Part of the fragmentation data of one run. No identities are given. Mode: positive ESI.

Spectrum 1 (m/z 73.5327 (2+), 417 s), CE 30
strong (>30%): 55.0554 56.0506 56.0586 57.0345 57.0709
medium (5-30%): 50.5247 50.8126 52.0158 52.3463 54.3070 59.5223 67.3543 68.5274 75.0453 75.4821 78.1336

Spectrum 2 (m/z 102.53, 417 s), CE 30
strong (>30%): 56.9658 79.0186 88.0239
medium (5-30%): 97.0290

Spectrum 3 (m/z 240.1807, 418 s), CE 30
strong (>30%): 194.9449 217.9591
medium (5-30%): 89.0605 133.0862 163.0650 188.9254 199.9967

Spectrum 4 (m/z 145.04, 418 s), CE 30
strong (>30%): 122.0196
medium (5-30%): 72.0816 84.9605 97.0084
weak (<5%): 102.9709

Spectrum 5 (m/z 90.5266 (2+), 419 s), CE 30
strong (>30%): 56.9657 76.5159
medium (5-30%): 58.5054 67.5108 79.0186 85.5210 88.0239

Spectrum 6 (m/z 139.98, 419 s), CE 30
strong (>30%): 74.0972 98.9847 116.9666 139.9826
medium (5-30%): 56.9657 80.9457 114.0895 115.9703 117.9666
weak (<5%): 81.0342 98.9558

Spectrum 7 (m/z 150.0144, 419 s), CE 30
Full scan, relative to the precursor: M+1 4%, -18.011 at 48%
strong (>30%): 122.0196 150.0146
medium (5-30%): 99.0039 100.0249 105.0035 118.0351 125.9615 128.0197 132.0042 146.0301
weak (<5%): 97.0082 107.9508

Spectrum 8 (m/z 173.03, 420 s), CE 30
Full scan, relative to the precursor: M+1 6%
strong (>30%): 122.0196 150.0146
medium (5-30%): 99.0038 125.9613 132.0039 148.9771 149.9405
weak (<5%): 107.9508 130.9668

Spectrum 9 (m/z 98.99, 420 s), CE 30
strong (>30%): 56.9658 79.0187 87.0049 88.0241
medium (5-30%): 72.9380 88.0052 96.0103 97.0103

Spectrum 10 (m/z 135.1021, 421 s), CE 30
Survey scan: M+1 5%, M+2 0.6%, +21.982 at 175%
strong (>30%): 73.0658
medium (5-30%): 89.0607
weak (<5%): 74.0691

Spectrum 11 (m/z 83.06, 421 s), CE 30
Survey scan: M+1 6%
strong (>30%): 71.0301 80.0354 83.0615
medium (5-30%): 56.0507 72.0288

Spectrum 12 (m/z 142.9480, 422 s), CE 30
strong (>30%): 122.0195
medium (5-30%): 84.9604 97.0082 102.9709
weak (<5%): 72.0815

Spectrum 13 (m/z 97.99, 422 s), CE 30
strong (>30%): 87.0047 96.0099
medium (5-30%): 56.9658 72.9377 90.9485
weak (<5%): 56.0504 77.9992 86.0069

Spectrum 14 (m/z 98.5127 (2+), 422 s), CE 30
strong (>30%): 56.9657 76.5160 87.0048 88.0240 113.9643 131.9747
medium (5-30%): 58.5054 67.5107 72.9378 79.0187 85.5211 87.5062 90.9480 96.0102 97.0101 116.9950

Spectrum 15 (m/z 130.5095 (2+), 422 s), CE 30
strong (>30%): 87.0049 88.0049 97.0103
medium (5-30%): 76.5161 85.5212 88.0240 96.0102 97.0293 98.5128 99.5128 106.0154 113.9644 133.9752 172.9529 190.9635
weak (<5%): 56.9658 77.9993 79.0185 86.5061 87.5061 108.5182 115.9646 125.9616

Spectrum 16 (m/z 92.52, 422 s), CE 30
strong (>30%): 60.9587
medium (5-30%): 56.9657 58.9619 81.0149 84.9608 90.0204

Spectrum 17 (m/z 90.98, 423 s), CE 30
strong (>30%): 56.9657
medium (5-30%): 79.0188 88.0240

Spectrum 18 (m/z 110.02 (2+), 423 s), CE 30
strong (>30%): 87.0048
medium (5-30%): 56.9657 76.5160 79.0186 88.0048 88.0240 96.0101 97.0102 113.9643 131.9745
weak (<5%): 67.5106 72.9377 77.9993 85.5210 87.5064

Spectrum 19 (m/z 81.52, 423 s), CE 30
strong (>30%): 56.9658 71.0298

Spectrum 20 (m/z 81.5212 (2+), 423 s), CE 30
strong (>30%): 56.9657 71.0300 76.5161
medium (5-30%): 59.5221 67.5107 68.5272 85.5210
weak (<5%): 100.0250

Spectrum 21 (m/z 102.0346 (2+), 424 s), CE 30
strong (>30%): 56.9658 67.5107 76.5160 79.0186 88.0240
medium (5-30%): 58.5055 60.0453 85.5212 97.0290
weak (<5%): 59.0613

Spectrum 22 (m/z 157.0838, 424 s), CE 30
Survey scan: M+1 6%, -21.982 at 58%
strong (>30%): 125.0030 157.0837
medium (5-30%): 56.9658 97.0082 112.0761 115.9647
weak (<5%): 53.9399 65.0636 70.0660 74.9381 106.9923 111.9691 126.9556 133.9746 144.9655 151.9610

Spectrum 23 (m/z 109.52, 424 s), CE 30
strong (>30%): 87.0048
medium (5-30%): 96.0101
weak (<5%): 77.9993 86.0071

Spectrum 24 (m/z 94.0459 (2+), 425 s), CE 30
strong (>30%): 71.0298 80.0351
medium (5-30%): 59.5219 68.5272 71.5303 72.0288 80.5358 81.0337 82.5378
weak (<5%): 62.0247 100.0250 118.0353

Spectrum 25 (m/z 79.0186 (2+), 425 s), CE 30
strong (>30%): 56.9658 76.5159
medium (5-30%): 60.0452 67.5107 85.5211
weak (<5%): 88.0237

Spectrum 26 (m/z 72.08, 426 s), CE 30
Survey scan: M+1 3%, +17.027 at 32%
strong (>30%): 55.0551 72.0815
medium (5-30%): 57.0582
weak (<5%): 56.0503

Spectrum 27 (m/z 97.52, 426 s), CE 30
strong (>30%): 87.0047
medium (5-30%): 56.0504 56.9657 72.9378 86.0071 90.9484 96.0101

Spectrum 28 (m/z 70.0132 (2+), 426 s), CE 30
strong (>30%): 56.9656
medium (5-30%): 56.3218 56.7735 67.5105 74.1188 93.3225

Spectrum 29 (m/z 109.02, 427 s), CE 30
strong (>30%): 87.0046
medium (5-30%): 86.0069 96.0099
weak (<5%): 77.9991

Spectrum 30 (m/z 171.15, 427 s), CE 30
strong (>30%): 148.9769
medium (5-30%): 88.9532 89.0715 89.9404 107.9508 125.9611 130.9663 139.0386 171.1492
weak (<5%): 72.0450 106.9639 111.0443 148.0182

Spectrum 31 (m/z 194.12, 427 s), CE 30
strong (>30%): 135.0441 194.1178
medium (5-30%): 58.0658 109.9590 141.9702 142.9784 153.0542 170.9728
weak (<5%): 74.9626 85.0287 107.9600 118.9544 125.0595 125.9638 129.0207 130.0169 136.0473 143.9743 147.0317 147.9570 151.1449 155.9732 156.9579 160.9901 169.0483 169.9737

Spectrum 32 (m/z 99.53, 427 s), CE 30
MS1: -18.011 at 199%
strong (>30%): 56.9657 87.0049 88.0241
medium (5-30%): 79.0186 86.0188 97.0103
weak (<5%): 96.0102 97.0292

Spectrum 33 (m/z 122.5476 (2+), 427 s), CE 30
strong (>30%): 56.9658 79.0186 88.0240
medium (5-30%): 58.5054 67.5107 70.0134 76.5160 88.5258 97.0292
weak (<5%): 79.5205 90.5265 99.5315

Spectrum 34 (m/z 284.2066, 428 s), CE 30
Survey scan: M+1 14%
strong (>30%): 89.0603 133.0860
medium (5-30%): 60.9324 106.1463 121.9685 185.7812 207.1153 239.1469

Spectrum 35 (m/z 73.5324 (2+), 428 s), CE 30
strong (>30%): 56.0504 56.0584 57.0343 57.0707
medium (5-30%): 55.0552 58.0614 59.5220 71.0299 75.0450 87.7862 88.3932 94.8184 102.9165 111.4476 137.9240

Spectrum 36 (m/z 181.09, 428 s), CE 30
strong (>30%): 137.0597 139.9820
medium (5-30%): 56.9656 91.0546 111.9690 112.9669 116.9661 119.0495 129.9792 131.0495 138.0628 140.0681 140.9813 151.0754 157.9740 157.9931
weak (<5%): 84.9604 130.9771 158.9732

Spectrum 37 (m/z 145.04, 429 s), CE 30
strong (>30%): 122.0195
medium (5-30%): 72.0816 84.9604 97.0083
weak (<5%): 102.9707 121.9665

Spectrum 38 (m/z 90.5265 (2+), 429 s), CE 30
strong (>30%): 56.9658 76.5160
medium (5-30%): 58.5055 67.5107 79.0187 85.5212 88.0240
weak (<5%): 97.0293

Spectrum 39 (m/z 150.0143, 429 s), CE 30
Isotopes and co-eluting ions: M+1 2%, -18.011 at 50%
strong (>30%): 122.0197 150.0148
medium (5-30%): 99.0039 100.0250 118.0356 125.9614 128.0197 132.0041 146.0302
weak (<5%): 105.0039 107.9507 123.0146

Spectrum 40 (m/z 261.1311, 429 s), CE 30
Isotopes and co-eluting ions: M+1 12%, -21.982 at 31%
strong (>30%): 261.1319
weak (<5%): 90.9774 172.9529 190.9639 237.9094 255.9184

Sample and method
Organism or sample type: Zea mays
MS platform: Thermo Q Exactive Orbitrap
Study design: Maize plants were grown under different temperature regimes (normal, hot day, hot day and hot night). Developing kernels were sampled at several days after pollination.
Treatment: control temperature (normal day / normal night)
Time: 16 days after pollination
Material: Maize kernel
Method: positive mode
Sample: chromatography: Reversed phase; ACE Excel 2 C18-PFP (100 x 2.1mm, 2um)
Dataset: 2014 Biotron Experiment Metabolites
